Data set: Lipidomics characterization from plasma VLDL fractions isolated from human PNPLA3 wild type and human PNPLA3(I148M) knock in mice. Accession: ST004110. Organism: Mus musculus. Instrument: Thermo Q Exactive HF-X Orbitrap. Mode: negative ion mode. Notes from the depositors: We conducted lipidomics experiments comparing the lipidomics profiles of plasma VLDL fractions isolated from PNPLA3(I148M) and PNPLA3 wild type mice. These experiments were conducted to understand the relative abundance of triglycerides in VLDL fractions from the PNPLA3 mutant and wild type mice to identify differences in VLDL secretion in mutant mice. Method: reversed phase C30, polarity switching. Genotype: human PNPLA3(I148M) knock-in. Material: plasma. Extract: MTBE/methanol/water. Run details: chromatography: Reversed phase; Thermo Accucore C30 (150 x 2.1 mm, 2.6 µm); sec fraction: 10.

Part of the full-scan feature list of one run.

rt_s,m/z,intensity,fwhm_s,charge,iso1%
2,235.9262,4.3e7,4,1,4
2,231.9318,3.4e7,4,-,-
2,249.9777,1.3e7,4,1,6
2,225.8974,1.2e7,4,-,-
2,352.8543,9.9e6,5,-,-
2,215.8684,5.3e6,4,-,-
2,207.9310,4.1e6,4,-,-
2,217.8655,3.7e6,4,-,-
2,348.8598,3.6e6,5,-,-
2,233.9306,3.6e6,4,-,-
2,232.9313,3.2e6,5,-,-
2,303.9139,2.3e6,4,-,-
2,257.9394,1.2e6,4,-,-
2,207.8366,1.1e6,4,-,-
2,426.9684,1.1e6,4,-,-
2,205.8395,1.1e6,4,-,-
2,209.9267,1.1e6,4,-,-
2,260.9164,8.5e5,4,-,-
2,212.8818,5.9e5,4,-,-
2,242.9436,4.9e5,4,-,-
2,215.1147,3.4e5,4,-,-
2,229.0943,2.6e5,4,-,-
2,362.8761,2.3e5,4,-,-
8,248.8978,3.9e5,16,-,-
27,248.9044,3.7e5,16,-,-
39,249.0420,3.7e5,37,-,-
41,248.9538,2.3e5,13,-,-
53,337.9064,3.0e5,48,-,-
54,356.9012,2.4e6,40,-,-
54,358.8993,1.1e6,39,-,-
54,350.8675,7.1e5,44,-,-
54,314.9094,3.8e5,43,-,-
54,562.8747,2.8e5,42,-,-
55,312.9112,8.2e5,41,-,-
56,560.8764,5.8e5,39,-,-
57,346.8723,5.3e6,43,-,-
57,348.8700,3.9e6,43,-,-
57,223.7980,2.5e5,35,-,-
59,205.8396,2.3e7,5,-,-
59,207.8365,2.2e7,5,1,2
59,201.8018,1.9e7,3,-,-
59,221.8887,2.8e6,3,-,-
59,219.8916,2.8e6,3,-,-
59,200.8052,1.7e6,3,-,-
59,203.7989,1.5e6,3,-,-
59,203.8441,1.5e6,4,-,-
59,223.8858,9.1e5,3,-,-
59,211.8307,8.6e5,4,-,-
59,206.8397,4.7e5,4,-,-
59,248.8977,3.4e5,18,-,-
60,257.8193,1.7e7,4,-,-
60,255.8224,1.6e7,4,-,-
60,259.8161,7.0e6,4,-,-
60,297.8694,3.1e6,4,-,-
60,299.8664,2.8e6,4,-,-
60,215.8683,2.0e6,5,-,-
60,339.9164,1.8e6,4,-,-
60,341.9134,1.8e6,4,-,-
60,223.8486,1.4e6,4,-,-
60,221.8516,1.4e6,4,-,-
60,219.8453,1.3e6,4,-,-
60,301.8634,1.1e6,4,-,-
60,261.8128,1.1e6,4,-,-
60,221.8423,8.5e5,4,-,-
60,265.8510,7.8e5,4,-,-
60,343.9104,5.8e5,4,-,-
60,267.8477,5.6e5,4,-,-
60,225.8456,5.5e5,3,-,-
60,222.8524,3.9e5,3,-,-
60,220.8554,3.4e5,4,-,-
60,229.9205,3.2e5,5,-,-
60,316.9489,3.1e5,7,-,-
61,217.8654,1.4e6,5,-,-
61,238.9319,3.1e5,5,-,-
61,316.9609,2.4e5,7,-,-
62,257.9395,3.1e5,15,-,-
64,249.0493,3.6e5,21,-,-
65,246.9058,2.2e5,12,-,-
66,248.9538,2.4e5,7,-,-
68,239.0926,2.4e5,9,-,-
69,211.0973,2.8e5,11,1,14
69,275.8245,2.6e5,6,-,-
72,248.9049,3.6e5,10,-,-
74,242.1765,3.8e5,10,1,15
74,279.0867,2.9e5,46,-,-
74,447.1350,2.5e5,9,-,-
76,248.8969,3.1e5,6,-,-
77,201.8017,1.1e6,3,-,-
77,231.9316,1.1e6,3,-,-
77,221.8888,3.7e5,3,-,-
78,205.8395,7.0e6,3,-,-
78,207.8365,6.7e6,3,-,-
78,235.9261,5.2e6,5,1,4
78,215.8683,2.5e6,3,-,-
78,209.8335,2.3e6,3,-,-
78,273.8276,1.6e6,3,-,-
78,275.8244,1.5e6,3,-,-
78,217.8654,1.5e6,3,-,-
78,283.8562,6.9e5,3,-,-
78,225.8971,6.9e5,3,-,-
78,209.0946,6.4e5,10,1,12
78,225.0718,5.4e5,9,-,-
78,285.8533,5.0e5,5,-,-
78,203.8441,4.1e5,3,-,-
78,219.8915,3.8e5,3,-,-
78,233.9307,3.3e5,5,-,-
78,229.9205,3.1e5,5,-,-
78,219.8626,2.3e5,4,-,-
78,536.9751,3.7e5,10,1,16
79,249.0487,3.7e5,11,-,-
80,309.1713,2.3e5,9,-,-
82,249.0411,2.6e5,7,-,-
83,237.1261,7.5e5,9,1,11
83,223.7980,3.0e5,93,-,-
84,293.1763,8.4e5,9,1,20
84,221.8006,2.7e5,56,-,-
85,239.1291,4.1e5,8,1,17
89,248.8970,2.3e5,8,-,-
95,248.9003,4.5e5,7,-,-
96,265.1577,4.7e5,11,-,-
105,248.9040,4.0e5,5,-,-
107,248.8977,4.0e5,5,-,-
117,249.0462,4.9e5,44,-,-
117,248.8974,3.6e5,8,-,-
121,311.1692,4.0e5,23,1,20
124,249.0419,3.4e5,4,-,-
133,248.8982,4.2e5,4,-,-
142,225.8971,4.1e5,4,-,-
142,215.8683,3.0e5,7,-,-
142,249.0054,2.2e5,8,-,-
147,249.0458,5.2e5,18,-,-
147,248.8963,2.3e5,4,-,-
148,358.8993,1.4e6,302,-,-
148,325.1846,3.6e5,21,-,-
155,248.9538,2.4e5,13,-,-
156,248.8982,4.5e5,7,-,-
158,248.9050,3.3e5,7,-,-
165,215.8683,4.9e5,7,-,-
165,217.8653,3.3e5,6,-,-
168,249.0454,5.2e5,4,-,-
170,235.9261,1.3e7,4,1,3
170,231.9316,6.6e6,4,-,-
170,225.8972,2.5e6,4,-,-
170,352.8541,2.1e6,7,-,-
170,207.9309,1.2e6,4,-,-
170,233.9307,9.9e5,4,-,-
170,210.8838,8.3e5,4,-,-
170,257.9393,6.6e5,4,-,-
170,212.8817,5.0e5,4,-,-
170,209.9266,4.9e5,5,-,-
170,350.8572,2.4e5,5,-,-
170,224.9615,2.3e5,5,-,-
170,250.9808,2.3e5,4,-,-
174,249.0061,2.3e5,13,-,-
179,215.8683,2.9e5,4,-,-
179,225.8971,2.7e5,7,-,-
181,248.9050,3.4e5,24,-,-
184,312.9112,1.2e6,302,-,-
184,249.0454,6.0e5,24,-,-
185,356.9012,3.2e6,306,-,-
186,249.0507,2.6e5,5,-,-
189,248.8977,4.5e5,13,-,-
195,314.9094,5.4e5,299,-,-
198,248.9538,2.7e5,15,-,-
199,248.9024,5.6e5,24,-,-
200,303.9139,2.5e5,5,-,-
201,573.3911,2.6e6,11,1,30
207,248.9538,2.5e5,12,-,-
207,248.9409,2.5e5,14,-,-
210,485.3388,9.0e5,9,1,28
211,249.0408,2.2e5,5,-,-
214,337.9064,4.1e5,367,-,-
217,249.0472,6.0e5,13,-,-
219,350.2705,2.6e5,10,1,26
221,248.8970,3.9e5,12,-,-
226,249.0485,4.4e5,5,-,-
229,248.9015,5.5e5,19,-,-
229,249.0412,3.5e5,10,-,-
230,248.9409,2.2e5,11,-,-
234,248.9052,3.3e5,5,-,-
236,248.8962,2.7e5,4,-,-
238,249.0059,2.5e5,7,-,-
239,249.0485,5.1e5,12,-,-
251,249.0447,5.8e5,12,-,-
251,248.9060,2.9e5,8,-,-
257,248.9539,3.2e5,12,-,-
259,231.9316,1.3e6,4,-,-
259,248.9021,5.8e5,5,-,-
259,236.9301,2.6e5,4,-,-
271,248.9053,3.9e5,5,-,-
273,249.0455,5.9e5,5,-,-
275,248.8978,4.6e5,6,-,-
275,248.9428,2.5e5,24,-,-
276,248.9539,2.9e5,24,-,-
283,235.9262,1.3e7,4,1,5
283,231.9317,5.4e6,3,-,-
283,207.9310,1.2e6,4,-,-
283,348.8596,1.0e6,4,-,-
283,233.9306,9.7e5,3,-,-
283,232.9312,5.2e5,4,-,-
283,250.9812,2.9e5,4,-,-
283,346.8723,1.4e7,4,1,2
283,350.8677,2.0e6,5,-,-
283,560.8765,1.3e6,302,-,-
283,210.8839,9.5e5,4,-,-
283,209.9266,7.7e5,4,-,-
283,257.9394,6.8e5,4,-,-
283,212.8817,6.7e5,4,-,-
283,562.8748,5.7e5,296,-,-
283,424.8886,4.4e5,4,-,-
283,225.9083,2.4e5,6,-,-
285,249.0421,4.9e5,8,-,-
292,352.2863,2.2e6,9,1,22
292,369.8785,2.5e5,218,-,-
292,249.0472,6.0e5,8,-,-
298,248.8985,5.6e5,7,-,-
300,235.9262,4.8e7,4,1,4
300,249.9775,1.7e7,4,-,-
300,231.9318,1.4e7,4,-,-
300,207.9310,4.2e6,4,-,-
300,233.9308,3.4e6,4,-,-
300,257.9395,6.7e5,4,-,-
300,242.9437,5.0e5,4,-,-
300,229.0943,3.4e5,5,-,-
300,285.9093,2.4e5,5,-,-
300,249.0498,4.6e5,4,-,-
308,249.0458,6.0e5,19,-,-
317,249.0511,2.2e5,15,-,-
319,235.9262,1.9e7,4,1,4
319,231.9318,7.6e6,4,-,-
319,207.9310,1.6e6,4,-,-
319,233.9307,1.4e6,4,-,-
319,348.8592,6.6e5,6,-,-
319,250.9813,3.3e5,7,-,-
319,257.9396,3.1e5,4,-,-
320,249.0021,2.4e5,32,-,-
326,248.9539,3.0e5,24,-,-
328,248.8980,5.7e5,8,-,-
328,248.9418,2.3e5,46,-,-
334,249.0452,6.4e5,14,-,-
353,248.8980,5.4e5,5,-,-
356,348.8595,3.0e5,5,-,-
356,248.9538,2.8e5,6,-,-
357,235.9262,7.0e6,4,1,3
357,231.9317,2.0e6,3,-,-
357,207.9309,6.4e5,4,-,-
357,233.9308,5.1e5,4,-,-
357,248.9046,4.7e5,8,-,-
357,212.8817,2.5e5,6,-,-
357,249.0042,2.4e5,28,-,-
357,257.9395,2.2e5,4,-,-
357,249.0465,6.2e5,15,-,-
357,248.9420,2.5e5,18,-,-
364,249.0492,5.2e5,6,-,-
367,249.0064,2.2e5,6,-,-
377,248.9046,4.9e5,9,-,-
378,249.0065,2.5e5,6,-,-
379,248.8979,5.4e5,4,-,-
382,248.9410,2.6e5,4,-,-
382,249.0019,2.4e5,4,-,-
383,249.0495,5.5e5,16,-,-
383,249.0411,3.4e5,17,-,-
390,249.0457,7.9e5,32,-,-
390,248.9539,3.9e5,14,-,-
392,572.8880,3.6e5,100,-,-
393,586.9037,4.1e5,89,-,-
397,538.9267,2.2e5,51,-,-
400,552.8774,2.3e5,107,-,-
402,504.9005,3.0e5,98,-,-
403,248.9017,8.0e5,43,-,-
403,248.9410,3.3e5,34,-,-
405,516.9190,2.5e5,95,-,-
409,249.0421,5.1e5,16,-,-
409,518.9161,3.2e5,95,-,-
410,248.9973,2.9e5,174,-,-
412,248.9538,3.9e5,19,-,-
415,248.8966,5.8e5,7,-,-
415,506.8969,2.3e5,65,-,-
418,249.0020,3.0e5,65,-,-
419,248.9450,2.9e5,25,-,-
427,231.9317,1.2e6,4,-,-
427,233.9310,3.0e5,4,-,-
427,207.9310,2.6e5,4,-,-
427,574.8849,2.3e5,86,-,-
428,608.8465,2.5e5,119,-,-
430,248.9011,8.5e5,22,-,-
431,618.8679,3.5e5,95,-,-
431,656.8232,2.3e5,84,-,-
434,249.0060,3.3e5,51,-,-
435,606.8493,3.3e5,94,-,-
436,620.8648,4.4e5,93,1,23
437,249.0493,5.8e5,11,-,-
437,584.9064,3.3e5,82,-,-
437,502.9035,3.0e5,84,-,-
437,588.9003,2.8e5,103,-,-
440,745.6119,1.7e6,46,-,-
442,746.6153,9.3e5,44,1,26
443,570.8909,3.2e5,95,-,-
444,813.5995,3.4e5,72,1,55
445,654.8258,2.5e5,84,-,-
446,725.6430,4.4e5,43,1,64
446,622.8620,3.2e5,90,-,-
446,604.8518,2.6e5,96,-,-
447,248.8978,6.3e5,4,-,-
457,248.9004,7.8e5,27,-,-
460,249.0426,7.6e5,12,-,-
467,249.0494,6.9e5,9,-,-
468,235.9261,4.7e6,5,1,5
468,231.9316,2.8e6,4,-,-
468,233.9308,3.8e5,4,-,-
468,210.8839,3.3e5,4,-,-
469,207.9309,2.9e5,4,-,-
477,249.0462,7.8e5,24,-,-
484,248.9029,7.4e5,8,-,-
492,248.9019,7.6e5,6,-,-
496,248.9407,3.4e5,80,-,-
497,249.0461,8.2e5,12,-,-
497,248.9537,4.4e5,9,-,-
503,235.9262,5.2e6,4,-,-
503,233.9309,3.7e5,4,-,-
503,210.8837,2.7e5,4,-,-
507,249.0492,6.2e5,9,-,-
509,248.9538,3.7e5,6,-,-
510,248.8971,5.9e5,5,-,-
513,248.9026,8.0e5,17,-,-
516,248.8981,6.7e5,6,-,-
516,249.0427,6.3e5,7,-,-
519,231.9316,1.1e6,4,-,-
519,233.9308,2.4e5,4,-,-
521,249.0457,8.3e5,29,-,-
521,249.0061,3.2e5,37,-,-
526,248.9375,2.3e5,20,-,-
536,248.9449,2.8e5,44,-,-
543,248.8971,5.6e5,8,-,-
545,249.0496,4.9e5,13,-,-
546,248.9021,8.1e5,16,-,-
551,231.9316,9.4e5,4,-,-
551,249.0460,7.9e5,5,-,-
556,249.0427,6.3e5,12,-,-
560,248.9046,5.6e5,8,-,-
560,248.8964,3.9e5,4,-,-
561,248.9537,4.0e5,11,-,-
566,249.0494,5.5e5,16,-,-
568,248.8966,4.7e5,10,-,-
582,249.0501,4.1e5,3,-,-
590,248.8972,4.8e5,7,-,-
593,248.9045,6.5e5,12,-,-
593,248.9450,2.5e5,29,-,-
596,249.0424,6.0e5,5,-,-
601,249.0469,8.0e5,23,-,-
601,248.8972,4.5e5,6,-,-
611,248.9013,8.2e5,13,-,-
612,701.5858,3.7e5,35,1,38
619,248.8980,6.5e5,5,-,-
626,248.8978,5.7e5,6,-,-
627,249.0466,8.4e5,27,-,-
630,248.9538,4.1e5,9,-,-
631,249.0405,3.4e5,4,-,-
641,248.8998,8.5e5,8,-,-
642,249.0063,3.4e5,103,-,-
643,248.9538,4.3e5,17,-,-
648,249.0458,8.1e5,4,-,-
649,248.9046,5.7e5,5,-,-
651,249.0500,5.1e5,10,-,-
656,212.9107,2.8e5,4,-,-
664,248.9495,2.5e5,38,-,-
666,248.8975,6.0e5,8,-,-
666,248.9406,3.6e5,107,-,-
667,249.0472,8.1e5,15,-,-
669,212.9107,3.5e5,4,-,-
677,249.0024,3.1e5,62,-,-
678,248.9016,8.1e5,16,-,-
690,248.9045,5.8e5,12,-,-
691,248.9538,4.3e5,15,-,-
696,249.0472,8.5e5,19,-,-
696,248.8972,5.6e5,7,-,-
699,248.9004,8.4e5,22,-,-
711,249.0431,7.1e5,20,-,-
721,719.5880,3.6e5,22,-,-
723,797.6045,1.1e6,19,1,52
724,248.9447,3.1e5,33,-,-
733,249.0426,7.1e5,9,-,-
733,248.9495,2.4e5,52,-,-
733,729.6171,3.5e6,26,1,56
733,502.9034,9.0e5,11,1,19
733,709.6480,6.7e5,19,1,57
733,586.8382,4.1e5,11,-,-
733,460.8920,2.6e5,10,-,-
734,468.9422,6.9e5,11,-,-
734,384.9359,4.2e5,38,-,-
734,588.8360,3.1e5,10,1,22
734,494.8531,2.7e5,10,-,-
734,490.8589,2.3e5,11,-,-
735,280.9399,7.4e5,9,-,-
735,249.0021,3.5e5,14,-,-
735,486.9523,2.5e5,11,-,-
736,312.0429,1.0e6,15,-,-
736,518.9160,9.3e5,11,1,18
736,536.8644,4.7e5,11,1,19
736,383.0801,3.6e5,19,-,-
